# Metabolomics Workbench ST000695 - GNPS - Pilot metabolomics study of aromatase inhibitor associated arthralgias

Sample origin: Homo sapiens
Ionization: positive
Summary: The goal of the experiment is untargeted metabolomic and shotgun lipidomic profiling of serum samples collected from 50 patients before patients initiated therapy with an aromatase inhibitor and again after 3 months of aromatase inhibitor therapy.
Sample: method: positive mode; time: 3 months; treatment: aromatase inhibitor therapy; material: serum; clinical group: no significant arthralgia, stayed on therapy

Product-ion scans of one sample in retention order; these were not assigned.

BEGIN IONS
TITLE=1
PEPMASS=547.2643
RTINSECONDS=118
119.087 339
195.032 194
323.275 200
427.018 336
487.023 215
487.199 999
487.291 236
488.267 718
529.350 619
547.268 619
END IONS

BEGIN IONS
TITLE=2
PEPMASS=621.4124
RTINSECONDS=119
184.072 25
319.200 15
341.184 182
385.280 9
427.014 14
427.354 9
522.357 130
561.305 16
561.382 13
621.417 999
END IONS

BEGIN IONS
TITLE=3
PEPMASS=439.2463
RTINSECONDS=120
319.195 999
337.207 130
379.215 207
439.248 159
END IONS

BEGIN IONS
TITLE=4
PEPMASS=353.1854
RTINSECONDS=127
55.058 39
83.051 114
147.114 75
159.020 54
215.083 34
223.050 35
232.986 56
293.000 83
336.305 30
353.188 999
END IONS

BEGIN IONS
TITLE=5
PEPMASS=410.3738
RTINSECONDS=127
59.064 479
69.072 65
149.024 673
261.153 161
279.155 101
352.320 146
375.262 134
393.229 237
393.261 69
410.371 999
END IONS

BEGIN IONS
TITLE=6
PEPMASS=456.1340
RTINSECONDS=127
196.941 29
299.024 132
340.718 29
369.060 56
399.078 672
415.110 268
417.092 50
433.117 225
443.113 99
456.134 999
END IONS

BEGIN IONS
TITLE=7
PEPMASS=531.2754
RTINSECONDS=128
117.070 13
119.085 518
133.064 75
235.150 26
261.111 17
263.127 50
307.120 42
397.202 79
411.181 57
531.273 999
END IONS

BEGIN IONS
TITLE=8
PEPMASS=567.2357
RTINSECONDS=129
59.063 206
195.039 26
489.309 14
507.312 37
507.331 61
526.236 40
532.345 15
550.384 23
567.233 999
END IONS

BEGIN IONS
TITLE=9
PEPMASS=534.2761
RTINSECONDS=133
244.996 51
321.028 71
335.178 21
377.092 164
433.153 999
478.207 23
489.217 65
534.274 500
END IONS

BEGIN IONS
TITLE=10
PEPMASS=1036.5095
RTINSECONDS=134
119.086 37
397.200 59
411.177 31
531.273 999
548.300 367
1036.505 239
END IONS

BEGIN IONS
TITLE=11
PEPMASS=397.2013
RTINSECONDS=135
119.086 666
133.066 141
149.024 190
250.086 140
295.195 280
296.199 592
314.209 185
315.162 546
356.192 212
397.202 999
END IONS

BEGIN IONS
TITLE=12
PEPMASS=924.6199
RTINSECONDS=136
195.122 290
377.325 587
394.352 999
411.046 24
531.270 65
668.286 21
924.623 111
END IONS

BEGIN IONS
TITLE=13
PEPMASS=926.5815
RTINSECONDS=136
195.123 220
239.151 148
377.320 198
378.330 219
394.351 383
395.354 397
396.358 213
421.357 244
438.378 999
531.270 269
END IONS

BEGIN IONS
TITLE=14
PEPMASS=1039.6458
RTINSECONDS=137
508.377 999
509.379 660
532.283 937
533.277 895
534.280 579
550.305 360
551.308 290
727.331 195
783.405 456
979.612 194
END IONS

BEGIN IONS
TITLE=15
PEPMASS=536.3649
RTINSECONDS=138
184.074 128
279.229 199
280.236 191
281.051 62
434.157 69
435.155 84
501.396 134
518.361 87
519.403 226
536.370 999
END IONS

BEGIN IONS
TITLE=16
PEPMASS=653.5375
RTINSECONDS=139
59.063 83
295.193 199
296.195 201
313.205 62
355.217 69
551.427 58
552.439 515
593.385 48
612.468 69
653.547 999
END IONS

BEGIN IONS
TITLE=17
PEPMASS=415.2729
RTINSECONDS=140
119.085 37
295.194 999
313.206 258
331.222 28
355.218 238
373.229 49
END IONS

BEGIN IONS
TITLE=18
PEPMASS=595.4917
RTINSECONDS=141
279.227 164
375.359 124
391.358 186
401.193 460
405.376 114
435.344 146
559.475 420
560.469 195
577.477 999
595.489 667
END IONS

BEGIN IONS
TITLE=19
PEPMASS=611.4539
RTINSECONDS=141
280.235 82
295.193 999
313.207 200
355.218 118
404.363 79
551.433 869
558.461 115
576.476 340
594.481 320
611.454 169
END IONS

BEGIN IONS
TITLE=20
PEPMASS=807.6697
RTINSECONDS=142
295.195 567
313.199 162
489.226 269
491.223 225
551.156 127
551.438 999
569.457 129
687.363 390
747.491 222
807.676 384
END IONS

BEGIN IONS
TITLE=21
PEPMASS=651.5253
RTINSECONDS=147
59.063 110
116.969 34
184.073 289
185.077 71
195.036 117
219.172 41
371.179 53
525.365 36
591.461 69
651.525 999
END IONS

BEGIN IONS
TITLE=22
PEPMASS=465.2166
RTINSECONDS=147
119.088 78
197.073 70
220.126 269
223.148 191
225.069 70
234.142 85
235.149 999
237.166 128
331.147 838
465.217 117
END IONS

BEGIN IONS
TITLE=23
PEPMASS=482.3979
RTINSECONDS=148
133.086 53
220.125 206
223.149 100
235.149 761
237.166 138
283.174 157
313.137 54
331.147 999
341.305 378
465.218 507
END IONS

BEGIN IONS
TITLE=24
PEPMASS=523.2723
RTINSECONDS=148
59.063 142
184.075 196
235.152 85
403.217 246
463.228 111
487.407 49
505.361 100
505.418 114
506.361 64
523.268 999
END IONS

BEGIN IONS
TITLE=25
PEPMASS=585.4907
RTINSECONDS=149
89.061 173
133.086 356
134.089 92
177.112 218
327.204 65
328.205 81
371.228 930
372.233 999
527.380 217
568.449 327
END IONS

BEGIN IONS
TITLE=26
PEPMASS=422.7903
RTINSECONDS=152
112.992 89
162.946 74
184.074 302
192.958 88
240.101 134
321.210 682
322.212 131
323.227 365
339.219 116
422.792 999
END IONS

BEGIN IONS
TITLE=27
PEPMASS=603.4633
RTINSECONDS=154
321.210 999
339.222 170
603.463 734
END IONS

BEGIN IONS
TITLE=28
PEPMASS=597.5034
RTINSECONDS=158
263.236 230
281.248 507
299.263 248
317.268 252
537.231 203
544.478 205
561.489 733
562.491 782
579.494 999
597.496 330
END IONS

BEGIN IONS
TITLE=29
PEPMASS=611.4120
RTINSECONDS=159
209.158 37
280.235 67
328.228 39
355.078 58
510.296 42
558.460 194
576.468 368
594.467 178
594.492 67
611.417 999
END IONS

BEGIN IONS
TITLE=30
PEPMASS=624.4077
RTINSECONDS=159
59.063 133
184.072 39
562.308 41
562.331 55
571.474 69
589.455 37
589.479 94
606.141 43
607.453 57
624.409 999
END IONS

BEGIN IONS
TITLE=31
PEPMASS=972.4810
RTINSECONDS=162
525.180 24
581.244 159
637.306 999
638.310 37
654.333 245
972.484 156
END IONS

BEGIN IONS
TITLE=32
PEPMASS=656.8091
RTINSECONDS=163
525.182 40
526.185 42
527.188 89
581.244 129
582.245 113
583.251 428
637.305 298
639.312 999
640.314 103
656.812 59
END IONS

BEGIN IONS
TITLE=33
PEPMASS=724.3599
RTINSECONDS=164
88.077 844
581.229 273
581.253 45
637.312 999
638.305 143
694.281 248
694.802 390
END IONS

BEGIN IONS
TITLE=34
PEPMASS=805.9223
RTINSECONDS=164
525.189 143
581.233 333
581.261 225
637.290 59
637.313 177
637.331 59
656.302 40
665.292 40
797.403 999
805.923 761
END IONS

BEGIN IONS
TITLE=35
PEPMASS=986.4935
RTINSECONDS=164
525.180 34
581.241 128
637.304 999
638.310 37
654.331 188
659.282 33
675.264 30
682.364 944
683.364 42
986.503 272
END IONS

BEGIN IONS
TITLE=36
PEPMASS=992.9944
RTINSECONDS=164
59.063 38
525.172 48
581.245 192
637.302 999
638.323 29
654.333 185
682.350 54
695.354 579
695.397 53
696.352 30
END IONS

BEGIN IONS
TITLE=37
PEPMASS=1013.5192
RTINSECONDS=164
376.322 88
377.318 123
581.243 290
637.307 999
654.322 97
654.346 112
659.292 247
736.414 717
974.928 994
1013.525 422
END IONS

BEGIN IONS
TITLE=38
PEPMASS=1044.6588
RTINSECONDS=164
195.122 246
391.344 632
408.368 999
637.309 68
654.323 32
974.924 82
984.530 131
END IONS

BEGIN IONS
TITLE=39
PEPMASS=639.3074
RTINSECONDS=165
338.028 19
339.027 18
394.093 18
395.095 20
526.182 42
527.185 100
582.246 103
583.247 453
622.314 32
639.311 999
END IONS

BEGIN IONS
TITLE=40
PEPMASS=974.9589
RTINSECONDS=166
581.243 157
637.304 999
638.309 173
639.312 146
640.313 63
654.329 163
655.330 39
659.287 700
966.448 31
974.958 591
END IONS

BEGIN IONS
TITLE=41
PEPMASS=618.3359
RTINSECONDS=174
88.074 125
119.086 108
133.066 36
263.125 82
307.121 103
337.239 34
338.238 75
397.203 183
531.275 515
618.342 999
END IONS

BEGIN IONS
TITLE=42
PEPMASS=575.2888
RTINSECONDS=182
215.145 34
271.205 60
279.114 93
321.030 73
335.177 147
377.091 163
433.155 999
515.206 39
557.456 80
575.295 161
END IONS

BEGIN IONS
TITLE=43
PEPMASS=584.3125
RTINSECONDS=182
159.081 248
175.015 59
195.038 59
231.080 59
371.225 41
483.192 129
539.257 999
549.468 40
567.469 85
584.313 951
END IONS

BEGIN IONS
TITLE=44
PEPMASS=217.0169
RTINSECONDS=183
55.059 34
83.049 53
98.976 129
111.047 150
133.979 36
155.072 146
157.022 48
173.083 224
175.984 61
217.018 999
END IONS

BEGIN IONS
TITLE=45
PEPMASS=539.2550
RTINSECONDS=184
159.080 451
175.015 240
184.071 408
195.037 130
231.086 142
253.127 198
483.187 353
521.369 284
522.350 178
539.258 999
END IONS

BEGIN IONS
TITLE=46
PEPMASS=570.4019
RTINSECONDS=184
371.227 205
377.340 999
419.351 73
499.451 122
517.353 137
517.461 73
535.476 67
553.347 88
553.381 91
553.494 109
END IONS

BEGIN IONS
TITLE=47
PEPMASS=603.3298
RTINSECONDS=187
59.064 51
229.013 29
323.277 97
379.097 39
435.162 177
435.204 16
543.374 60
545.289 23
585.488 60
603.333 999
END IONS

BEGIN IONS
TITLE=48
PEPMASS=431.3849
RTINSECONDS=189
116.969 97
173.132 96
195.037 307
209.167 67
228.199 160
237.084 489
244.191 317
312.294 47
413.332 62
431.386 999
END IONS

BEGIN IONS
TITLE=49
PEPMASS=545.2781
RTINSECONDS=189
165.030 87
183.042 168
229.004 268
379.105 88
435.169 999
545.280 388
END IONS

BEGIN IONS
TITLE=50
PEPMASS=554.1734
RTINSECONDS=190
207.033 82
223.065 304
266.996 115
281.050 235
297.082 74
355.069 653
371.099 999
420.184 179
519.125 70
554.174 279
END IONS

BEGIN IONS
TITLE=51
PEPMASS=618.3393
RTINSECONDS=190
88.083 125
119.089 258
161.132 363
263.123 168
318.278 158
337.232 190
397.202 196
531.274 999
573.299 248
573.329 484
END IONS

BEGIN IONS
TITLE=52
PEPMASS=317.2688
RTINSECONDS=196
136.925 999
144.098 93
256.961 497
281.249 390
281.268 390
END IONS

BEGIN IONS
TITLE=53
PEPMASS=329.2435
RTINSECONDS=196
268.267 73
312.238 47
329.242 999
END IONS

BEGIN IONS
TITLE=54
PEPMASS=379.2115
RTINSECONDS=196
76.041 115
149.024 228
251.193 93
251.207 343
308.224 519
326.235 999
338.202 337
344.242 204
362.251 975
379.214 114
END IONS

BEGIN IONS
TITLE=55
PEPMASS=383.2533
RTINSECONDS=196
323.226 903
324.222 32
341.235 199
383.252 999
END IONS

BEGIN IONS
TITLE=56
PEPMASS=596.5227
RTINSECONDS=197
243.212 34
279.234 22
391.352 33
435.353 31
449.371 21
525.462 67
543.475 187
561.486 999
579.494 363
END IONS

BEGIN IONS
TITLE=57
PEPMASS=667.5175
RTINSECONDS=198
309.209 203
323.226 577
327.215 80
341.236 169
383.239 47
383.254 40
607.493 528
625.505 67
626.101 109
667.521 999
END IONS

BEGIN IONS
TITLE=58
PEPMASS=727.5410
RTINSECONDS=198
309.210 99
323.227 202
327.222 52
341.235 71
383.254 234
443.269 204
607.496 234
667.514 999
685.524 22
727.549 63
END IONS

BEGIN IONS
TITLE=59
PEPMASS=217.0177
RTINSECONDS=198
55.054 11
83.052 14
89.063 11
98.976 45
98.984 11
111.044 37
155.070 111
173.081 91
199.102 35
217.019 999
END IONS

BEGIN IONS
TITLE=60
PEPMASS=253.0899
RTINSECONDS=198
59.063 261
116.968 500
134.978 46
152.990 28
195.036 999
253.091 115
END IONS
